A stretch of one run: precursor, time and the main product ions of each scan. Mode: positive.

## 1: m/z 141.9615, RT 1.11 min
66.0126 39
78.1477 87
109.7723 59
113.9102 41
117.0671 100
119.1827 39

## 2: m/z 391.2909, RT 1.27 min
110.1124 29
149.0235 100
149.0639 14
168.9977 33
180.9189 40
188.9982 28
210.8388 26
285.8950 12
285.9994 9
294.8586 28
304.8599 36
306.2271 15
319.0537 13
327.2539 34
374.0572 5

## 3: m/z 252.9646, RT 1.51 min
63.0438 45
93.0699 31
107.0802 43
122.9690 29
134.9399 36
138.9646 31
140.9825 38
169.0726 46
170.9567 40
172.9847 30
174.9983 28
180.9242 32
185.9297 20
192.0474 31
198.9296 100
199.9358 34
200.9285 34
200.9496 37
208.9270 24
216.9410 77
217.0744 36
217.9529 39
218.9287 35
229.9180 26
231.9384 51
234.9517 37
235.9536 28
236.9513 36

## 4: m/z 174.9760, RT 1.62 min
107.9676 37
120.9521 75
122.9484 61
126.9536 41
133.0622 39
133.9338 34
134.0029 32
134.9445 45
137.9739 31
138.9508 100
139.9536 25
140.9610 39
148.9448 25
154.9454 28
156.9648 43
156.9935 26
157.9576 38
158.9622 21
159.9575 29
168.9588 30

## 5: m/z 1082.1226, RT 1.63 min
144.0783 40
145.0837 29
161.1061 100
162.1068 26
337.2556 18
363.1822 18
622.1884 5
756.6237 14
769.7867 18
856.5282 16
912.5297 28
935.7933 16
939.6574 20
945.0034 20
984.5724 17

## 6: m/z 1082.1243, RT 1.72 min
135.0556 30
143.0723 34
144.0836 100
145.0814 59
160.9585 41
161.1079 57
162.0993 30
162.1170 35
162.1398 19
163.1094 28
165.1262 12
668.7056 34
749.6382 19
794.8313 7
828.2704 18
926.6048 22
1025.9543 20

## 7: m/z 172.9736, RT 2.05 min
106.9896 13
114.9960 26
116.9335 21
116.9680 29
118.9024 34
120.9514 29
129.0363 30
132.9038 22
133.9291 38
134.9422 30
136.9448 35
138.9516 100
149.0613 20
150.0154 28
152.9574 29
156.9585 62
157.9625 39
158.0100 18
158.9722 33
160.9608 35
170.9593 41

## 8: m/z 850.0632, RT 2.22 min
678.9494 39
687.6586 19
726.0556 5
729.6102 15
730.7181 18
760.7234 28
807.9998 100
808.0383 26
808.9991 31
811.6335 32

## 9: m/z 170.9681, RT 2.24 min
115.0088 15
116.9307 32
130.9059 18
134.9430 100
151.0213 27
152.9519 31
157.9549 20
163.0964 25

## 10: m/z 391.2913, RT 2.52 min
149.0277 100
150.0300 21
166.0840 31
172.9166 33
207.0956 28
210.8907 33
232.9305 33
265.7288 5
270.8960 38
279.1541 31
281.0461 26
285.1751 34
290.8869 26
292.8965 32
294.1479 20
313.1724 23
320.8977 28
323.2158 19
323.2551 19
329.2009 28
332.2195 21
333.1633 33
351.8698 17
354.8817 22
355.8835 23
389.2513 17

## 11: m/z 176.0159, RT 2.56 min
78.0298 38
88.9537 35
102.0937 39
106.9936 46
107.9655 29
108.9999 27
116.9812 96
119.8940 21
120.9511 30
122.9512 47
124.9766 39
125.0700 13
133.9751 47
134.9444 29
135.9265 38
136.9704 28
138.9521 100
140.9593 38
150.9088 23
150.9529 29
156.9136 21
156.9626 58
158.9670 58

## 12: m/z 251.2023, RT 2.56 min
121.0321 20
123.1146 14
140.9092 31
156.9734 20
180.9160 24
194.8987 34
198.9350 59
199.1281 8
200.9156 27
208.9273 24
209.0074 29
212.9186 36
216.9400 40
218.1106 29
234.0191 16
234.9505 100
235.9565 25

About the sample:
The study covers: Acropora, Porites
Acquired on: maXis
Preparation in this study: Tissue discs extracted in 70% methanol/30% water; Bruker maXis qTOF, water-acetonitrile gradient with 0.1% formic acid, 0.5 ml/min, positive mode data-dependent MS/MS.
Sample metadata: setting: Vostok island; method: maXis qTOF positive mode; transect sample: A; material: coral or algae tissue disc; extract: 70% methanol
Project: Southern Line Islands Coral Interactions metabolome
